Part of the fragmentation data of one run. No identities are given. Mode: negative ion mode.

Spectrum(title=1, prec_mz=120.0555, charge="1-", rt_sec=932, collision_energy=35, mzs=[120.0557, 79.0289, 65.0133, 94.9918, 61.9871, 105.0320, 69.1024], intensities=[100, 4, 3, 3, 2, 2, 1])

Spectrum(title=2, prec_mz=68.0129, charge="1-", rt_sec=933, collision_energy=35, mzs=[68.0130, 50.0025, 65.9973], intensities=[100, 40, 3])

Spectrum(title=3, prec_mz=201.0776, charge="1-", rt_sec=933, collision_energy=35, mzs=[174.9738, 134.9809, 74.9926, 201.0781, 137.0349, 65.0134, 174.0671, 132.0559, 76.9902, 132.9834, 133.0400, 110.8882, 94.0832, 50.9965, 67.8802], intensities=[100, 88, 57, 46, 27, 24, 23, 22, 18, 17, 16, 12, 11, 10, 10])

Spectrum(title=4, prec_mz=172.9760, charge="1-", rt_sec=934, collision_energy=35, mzs=[132.9834, 172.9762, 74.9926, 90.9702, 154.9469, 154.9589, 132.0558, 146.0352, 65.0133, 91.0290, 119.0240], intensities=[100, 94, 57, 14, 11, 10, 10, 7, 5, 4, 4])

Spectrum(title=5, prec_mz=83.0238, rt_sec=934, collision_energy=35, mzs=[83.0239, 65.0133, 65.9974, 77.9729], intensities=[100, 1, 1, 1])

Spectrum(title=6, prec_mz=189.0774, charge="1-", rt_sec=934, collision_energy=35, mzs=[148.9610, 74.9926, 132.9833, 174.9405, 106.0399, 147.0668, 90.9702, 175.9675, 162.0666, 189.0776], intensities=[100, 29, 16, 10, 7, 7, 5, 5, 4, 4])

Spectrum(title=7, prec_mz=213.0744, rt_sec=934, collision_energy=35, mzs=[213.0782, 64.9691, 149.1157, 63.9613, 147.1000, 142.0043, 141.0007, 93.0528, 92.0494, 136.0429, 157.0154, 137.0463, 156.0118, 65.9685, 148.1125, 146.0966], intensities=[100, 20, 11, 10, 7, 5, 4, 3, 3, 3, 2, 2, 2, 1, 1, 1])

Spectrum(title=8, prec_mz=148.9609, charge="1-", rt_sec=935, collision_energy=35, mzs=[148.9610, 74.9926], intensities=[100, 56])

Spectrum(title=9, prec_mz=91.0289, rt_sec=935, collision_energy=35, mzs=[91.0290, 74.9896, 50.0024, 59.9661, 64.0181, 68.8951, 74.9364], intensities=[100, 75, 24, 10, 7, 5, 5])

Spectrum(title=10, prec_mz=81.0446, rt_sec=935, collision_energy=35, mzs=[81.0447, 65.0133, 64.0181, 78.9580], intensities=[100, 17, 5, 1])

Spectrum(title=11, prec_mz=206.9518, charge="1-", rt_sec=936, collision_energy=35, mzs=[206.9520, 132.9833, 74.9926], intensities=[100, 7, 1])

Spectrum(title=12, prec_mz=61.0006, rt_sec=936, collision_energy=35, mzs=[60.9919], intensities=[100])

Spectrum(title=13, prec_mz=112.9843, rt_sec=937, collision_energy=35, mzs=[68.9946], intensities=[100])

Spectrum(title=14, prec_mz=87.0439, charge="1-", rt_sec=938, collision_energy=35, mzs=[87.0439, 62.9576, 50.0348, 63.0322, 63.0055], intensities=[100, 3, 3, 3, 3])

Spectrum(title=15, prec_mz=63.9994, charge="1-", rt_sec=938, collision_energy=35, mzs=[63.9914, 63.9995, 63.9613], intensities=[100, 35, 4])

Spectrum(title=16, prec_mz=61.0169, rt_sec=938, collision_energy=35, mzs=[60.9919], intensities=[100])

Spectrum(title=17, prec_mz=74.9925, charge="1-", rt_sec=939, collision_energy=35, mzs=[74.9926], intensities=[100])

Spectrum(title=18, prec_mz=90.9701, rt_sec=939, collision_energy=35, mzs=[90.9702, 74.9896, 50.0025, 59.9661, 86.0561, 69.0012], intensities=[100, 11, 3, 1, 1, 1])

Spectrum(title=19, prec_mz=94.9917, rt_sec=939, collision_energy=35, mzs=[76.9688, 94.9918], intensities=[100, 10])

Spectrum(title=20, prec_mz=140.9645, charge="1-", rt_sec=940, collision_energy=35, mzs=[74.9927], intensities=[100])

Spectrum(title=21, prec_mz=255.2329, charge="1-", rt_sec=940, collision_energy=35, mzs=[255.2329, 241.9227, 217.9564, 74.9926, 250.9397, 228.9329, 207.9483, 241.9351, 228.9443, 242.9221, 215.9436, 237.9491, 194.9585, 251.9383, 172.9761, 216.9536, 241.9105], intensities=[100, 4, 3, 3, 2, 2, 2, 1, 1, 1, 1, 1, 1, 1, 1, 1, 1])

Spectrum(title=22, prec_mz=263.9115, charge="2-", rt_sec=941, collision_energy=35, mzs=[237.9327, 224.9426, 250.9222, 215.9374, 238.4327, 251.4228, 225.4429, 263.9128, 216.4376, 228.9267, 259.9268, 259.4282, 134.0464, 202.9477, 250.9103, 272.9169, 250.4127, 272.4180, 278.8720, 237.9205, 224.9538, 203.4482], intensities=[100, 79, 55, 50, 38, 32, 32, 30, 26, 26, 24, 23, 22, 21, 17, 16, 15, 14, 13, 13, 12, 11])

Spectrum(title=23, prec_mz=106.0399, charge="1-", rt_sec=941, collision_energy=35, mzs=[106.0399, 65.0133, 64.0181, 59.9953, 79.0289], intensities=[100, 14, 11, 1, 1])

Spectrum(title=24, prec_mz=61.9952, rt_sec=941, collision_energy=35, mzs=[61.9872, 61.9952, 60.9919], intensities=[100, 34, 1])

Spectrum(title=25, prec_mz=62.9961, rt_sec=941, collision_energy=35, mzs=[62.9962, 60.9919], intensities=[100, 1])

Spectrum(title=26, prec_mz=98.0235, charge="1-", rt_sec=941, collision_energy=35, mzs=[98.0236, 89.0362, 53.0685], intensities=[100, 3, 3])

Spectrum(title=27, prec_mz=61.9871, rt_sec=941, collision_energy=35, mzs=[61.9872, 61.9952], intensities=[100, 32])

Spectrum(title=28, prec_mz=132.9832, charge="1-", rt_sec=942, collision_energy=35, mzs=[132.9834, 74.9926, 93.0001, 65.0134], intensities=[100, 9, 1, 1])

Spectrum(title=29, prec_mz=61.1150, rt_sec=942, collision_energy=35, mzs=[60.9920], intensities=[100])

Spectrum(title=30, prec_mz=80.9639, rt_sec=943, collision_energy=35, mzs=[80.9640, 65.0134, 64.0181], intensities=[100, 10, 4])

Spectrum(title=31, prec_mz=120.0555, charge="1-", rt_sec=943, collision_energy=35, mzs=[120.0556, 94.9918, 79.0290, 65.0132, 61.9871, 68.9861, 85.9409, 75.1072, 101.0167], intensities=[100, 5, 5, 5, 3, 2, 2, 2, 2])

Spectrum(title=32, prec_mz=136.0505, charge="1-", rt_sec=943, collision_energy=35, mzs=[136.0507, 96.0317, 109.0397, 118.0395, 67.0289, 133.9840, 65.0133, 95.0238, 106.0398, 77.0134, 121.0269, 94.0285, 81.0446, 108.0558, 120.8643, 76.9902, 69.0523, 121.0996, 105.0387], intensities=[100, 40, 29, 29, 27, 26, 25, 25, 24, 18, 17, 15, 15, 14, 13, 13, 13, 12, 12])

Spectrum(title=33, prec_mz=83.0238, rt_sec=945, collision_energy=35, mzs=[83.0239, 65.0133, 65.9973, 68.0003, 77.9680], intensities=[100, 1, 1, 1, 1])

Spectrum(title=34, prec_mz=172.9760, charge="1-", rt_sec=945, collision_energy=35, mzs=[132.9834, 172.9762, 74.9926, 90.9703, 154.9468, 154.9589, 132.0559, 133.9841], intensities=[100, 92, 48, 13, 12, 9, 8, 5])

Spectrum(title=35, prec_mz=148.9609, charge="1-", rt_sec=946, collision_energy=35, mzs=[148.9611, 74.9926], intensities=[100, 60])

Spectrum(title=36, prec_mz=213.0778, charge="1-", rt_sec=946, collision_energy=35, mzs=[213.0782, 64.9691, 149.1156, 63.9613, 147.1000, 142.0043, 141.0006, 93.0528, 92.0494, 136.0429, 157.0154, 137.0464, 156.0117, 65.9685, 148.1123, 146.0967, 66.9648], intensities=[100, 21, 12, 10, 7, 5, 4, 3, 3, 3, 2, 2, 1, 1, 1, 1, 1])

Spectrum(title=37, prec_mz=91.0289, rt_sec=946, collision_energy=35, mzs=[91.0290, 74.9896, 50.0024, 64.0180, 65.8997], intensities=[100, 85, 22, 5, 5])

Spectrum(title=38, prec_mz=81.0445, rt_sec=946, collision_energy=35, mzs=[81.0447, 65.0133, 64.0182, 78.9579], intensities=[100, 20, 5, 1])

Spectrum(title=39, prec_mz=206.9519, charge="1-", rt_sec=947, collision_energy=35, mzs=[206.9520, 132.9833, 74.9926, 188.9410], intensities=[100, 6, 1, 1])

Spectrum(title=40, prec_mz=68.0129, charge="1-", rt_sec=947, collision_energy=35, mzs=[68.0130, 50.0024, 65.9973], intensities=[100, 39, 3])

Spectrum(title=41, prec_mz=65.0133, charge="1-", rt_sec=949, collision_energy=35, mzs=[65.0133, 64.0055, 64.9691], intensities=[100, 3, 1])

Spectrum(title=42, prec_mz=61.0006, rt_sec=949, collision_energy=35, mzs=[60.9919], intensities=[100])

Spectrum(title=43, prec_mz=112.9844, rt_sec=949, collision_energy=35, mzs=[68.9946], intensities=[100])

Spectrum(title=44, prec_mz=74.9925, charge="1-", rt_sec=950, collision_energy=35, mzs=[74.9926], intensities=[100])

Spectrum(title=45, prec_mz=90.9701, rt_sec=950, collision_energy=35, mzs=[90.9702, 74.9896, 50.0024, 58.0320], intensities=[100, 10, 2, 1])

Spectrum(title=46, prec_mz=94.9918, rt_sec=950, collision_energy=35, mzs=[76.9688, 94.9918], intensities=[100, 13])

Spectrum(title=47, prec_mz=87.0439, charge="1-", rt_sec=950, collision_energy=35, mzs=[87.0440, 78.0471, 75.9562, 77.9085], intensities=[100, 3, 3, 3])

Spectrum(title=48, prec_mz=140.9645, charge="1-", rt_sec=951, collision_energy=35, mzs=[74.9926, 63.9612], intensities=[100, 6])

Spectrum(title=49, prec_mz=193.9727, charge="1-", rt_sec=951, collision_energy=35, mzs=[193.9726, 191.9746, 93.9726, 78.0269], intensities=[100, 3, 1, 1])

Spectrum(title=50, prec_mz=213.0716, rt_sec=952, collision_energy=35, mzs=[64.9691, 149.1157, 63.9613, 147.1000, 142.0044, 93.0528, 141.0007, 92.0494, 136.0430, 157.0155, 137.0464, 148.1124, 156.0118, 65.9685, 146.0966], intensities=[100, 57, 52, 35, 22, 18, 18, 16, 13, 10, 8, 8, 8, 7, 5])

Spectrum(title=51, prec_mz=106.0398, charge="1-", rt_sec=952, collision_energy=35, mzs=[106.0400, 65.0134, 64.0181, 59.9952, 79.0289], intensities=[100, 14, 10, 1, 1])

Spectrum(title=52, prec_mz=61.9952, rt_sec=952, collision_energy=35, mzs=[61.9872, 61.9952], intensities=[100, 34])

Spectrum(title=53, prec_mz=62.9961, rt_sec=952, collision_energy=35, mzs=[62.9962, 60.9919], intensities=[100, 1])

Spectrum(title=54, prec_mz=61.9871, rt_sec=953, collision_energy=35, mzs=[61.9872, 61.9952], intensities=[100, 35])

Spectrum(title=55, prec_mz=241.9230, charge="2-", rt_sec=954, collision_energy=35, mzs=[241.9228, 74.9927, 228.9331, 215.9440, 229.4337, 202.9542, 228.9438, 216.4436, 250.9399, 237.9374, 226.9655, 208.9478, 122.6324, 141.4369, 251.4401, 75.9935, 263.9298, 203.4547, 438.8682, 128.7307, 95.7140, 382.6587], intensities=[100, 79, 76, 58, 34, 25, 25, 19, 15, 14, 14, 13, 13, 12, 12, 12, 11, 11, 11, 11, 11, 11])

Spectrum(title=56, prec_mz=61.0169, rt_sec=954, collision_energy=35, mzs=[60.9919], intensities=[100])

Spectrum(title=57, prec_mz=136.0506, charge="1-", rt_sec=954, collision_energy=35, mzs=[136.0507, 118.0400, 96.0318, 95.0239, 109.0395, 106.0399, 77.0134, 76.9901, 67.0289, 63.9613, 133.9841, 81.0446, 94.0399, 65.9973, 65.0133], intensities=[100, 43, 40, 26, 23, 21, 19, 15, 14, 14, 14, 14, 13, 12, 11])

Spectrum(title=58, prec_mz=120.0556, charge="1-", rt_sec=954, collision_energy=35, mzs=[120.0557, 94.9918, 79.0289, 65.0134, 61.9872, 105.0321, 65.9972, 77.8892, 108.9938], intensities=[100, 3, 3, 3, 2, 2, 1, 1, 1])

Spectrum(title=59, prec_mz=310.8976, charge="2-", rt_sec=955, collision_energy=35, mzs=[249.9333, 284.9191, 271.9290, 236.9438, 219.1679, 250.4342, 293.9240, 262.9264, 272.4292, 262.9117, 237.4442, 219.1807, 263.4236, 285.4187, 245.9496, 258.9411, 289.4095, 275.9193, 183.0114, 71.6037, 74.7501, 100.2126], intensities=[100, 89, 83, 79, 54, 53, 47, 45, 43, 41, 39, 36, 31, 29, 28, 26, 25, 25, 23, 22, 22, 21])

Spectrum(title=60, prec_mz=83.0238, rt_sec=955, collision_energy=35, mzs=[83.0239, 65.0133, 65.9974], intensities=[100, 1, 1])

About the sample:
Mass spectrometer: Q Exactive
Preparation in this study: Particulate cells on PVDF filters extracted by mechanical and chemical disruption; ZIC-pHILIC column, polarity switching, Q Exactive HF-X Orbitrap, DDA, 60,000 resolution, m/z 60-900.
Method: HILIC negative mode DDA
Material: standard mix of compounds in water
Run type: standard
Sample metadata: chromatography: HILIC; SeQuant ZIC- pHILIC (150 x 2.1mm,5um); sample source: Standards
Dataset: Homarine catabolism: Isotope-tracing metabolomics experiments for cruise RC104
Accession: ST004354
